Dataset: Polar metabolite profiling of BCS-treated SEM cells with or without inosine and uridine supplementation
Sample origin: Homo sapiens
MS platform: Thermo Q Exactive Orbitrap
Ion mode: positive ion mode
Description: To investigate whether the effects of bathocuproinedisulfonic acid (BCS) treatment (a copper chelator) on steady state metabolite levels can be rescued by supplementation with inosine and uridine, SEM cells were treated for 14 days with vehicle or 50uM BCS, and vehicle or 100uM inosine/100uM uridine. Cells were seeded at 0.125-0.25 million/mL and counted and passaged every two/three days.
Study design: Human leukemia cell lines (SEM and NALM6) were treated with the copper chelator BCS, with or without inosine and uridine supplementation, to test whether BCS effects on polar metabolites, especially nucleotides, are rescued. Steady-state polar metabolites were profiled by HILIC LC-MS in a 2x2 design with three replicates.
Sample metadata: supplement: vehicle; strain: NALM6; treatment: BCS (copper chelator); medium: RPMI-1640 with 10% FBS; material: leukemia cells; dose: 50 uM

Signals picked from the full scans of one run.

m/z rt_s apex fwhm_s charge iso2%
131.090 803 3.5e5 19 - -
714.558 803 2.6e5 7 - -
659.824 803 9.8e4 12 - -
84.081 805 2.9e5 20 - -
714.474 805 1.5e5 7 - -
766.775 805 7.1e4 11 - -
618.322 805 5.5e4 7 - -
358.200 805 5.3e4 17 - -
714.892 806 1.6e5 29 - -
857.468 806 6.0e4 8 - -
154.124 807 2.7e5 17 - -
136.100 807 1.4e5 20 - -
191.077 807 1.2e5 22 - -
129.102 808 3.1e5 23 - -
714.725 808 2.3e5 31 - -
169.095 808 1.7e5 22 - -
177.109 808 1.5e5 18 - -
199.091 808 8.4e4 22 - -
154.130 808 8.3e4 14 - -
712.076 808 7.5e4 7 - -
90.095 809 1.4e5 20 - -
779.517 809 1.1e5 31 - -
994.108 809 5.4e4 17 - -
715.059 811 8.5e4 12 - -
118.090 817 7.3e4 19 - -
200.128 817 5.2e4 98 - -
706.224 818 8.5e4 26 - -
160.076 819 2.0e5 64 - -
994.106 823 5.3e4 8 - -
386.996 823 5.2e4 12 - -
70.065 824 3.3e5 6 - -
371.021 825 2.4e5 19 - -
157.170 825 2.1e5 130 - -
712.078 825 7.7e4 11 - -
99.055 825 6.0e4 26 - -
366.066 826 6.2e5 20 1 -
393.003 826 7.1e4 19 - -
553.207 827 8.0e4 8 - -
401.032 827 5.5e4 18 - -
349.039 829 2.0e5 19 - -
993.305 829 1.1e5 18 - -
130.159 830 1.1e6 5 - -
281.029 830 7.3e4 24 - -
175.104 831 2.0e5 14 - -
119.085 831 1.9e5 6 - -
621.068 831 1.3e5 17 - -
135.102 831 7.3e4 167 - -
712.007 831 6.3e4 8 - -
752.513 831 5.8e4 60 - -
142.948 831 5.7e4 81 - -
175.108 832 3.4e5 18 - -
270.148 832 2.4e5 94 - -
175.143 832 1.3e5 9 - -
74.023 832 1.3e5 9 - -
560.109 832 8.7e4 19 - -
240.152 832 5.4e4 37 - -
428.036 833 1.1e5 17 - -
130.159 834 1.1e6 6 - -
175.112 834 1.0e6 26 - -
712.363 834 8.5e4 5 - -
88.021 834 7.2e4 12 - -
100.076 834 6.6e4 104 - -
175.055 836 5.8e5 5 - -
175.179 836 5.1e5 5 1 -
712.219 836 1.3e5 9 - -
188.128 836 5.8e4 8 - -
96.044 836 5.4e4 93 - -
130.097 837 1.1e6 15 - -
116.070 837 6.2e5 8 - -
219.083 837 4.6e5 26 - -
75.075 837 1.3e5 9 - -
317.050 837 1.1e5 28 - -
393.194 837 9.2e4 18 - -
227.175 837 5.5e4 28 - -
185.134 838 1.5e5 15 - -
238.114 838 1.2e5 25 - -
235.056 838 1.1e5 22 - -
993.707 838 9.3e4 28 - -
114.102 838 6.9e4 22 - -
371.199 838 6.2e4 9 - -
70.065 839 8.4e5 15 1 -
184.130 839 2.8e5 32 - -
219.109 839 2.0e5 20 - -
349.230 839 1.6e5 13 - -
179.090 839 1.4e5 26 - -
712.505 839 8.3e4 8 - -
185.139 839 6.0e4 13 - -
175.111 840 1.1e6 19 - -
175.129 840 4.7e5 26 - -
167.104 840 1.6e5 27 - -
185.118 840 1.5e5 36 - -
160.181 840 1.1e5 21 - -
714.726 840 9.9e4 18 - -
706.081 840 8.7e4 21 - -
203.223 840 8.0e4 18 - -
237.080 840 6.7e4 22 - -
438.221 840 6.0e4 36 - -
506.257 840 5.3e4 192 - -
129.139 842 4.5e5 24 - -
386.206 842 2.5e5 24 - -
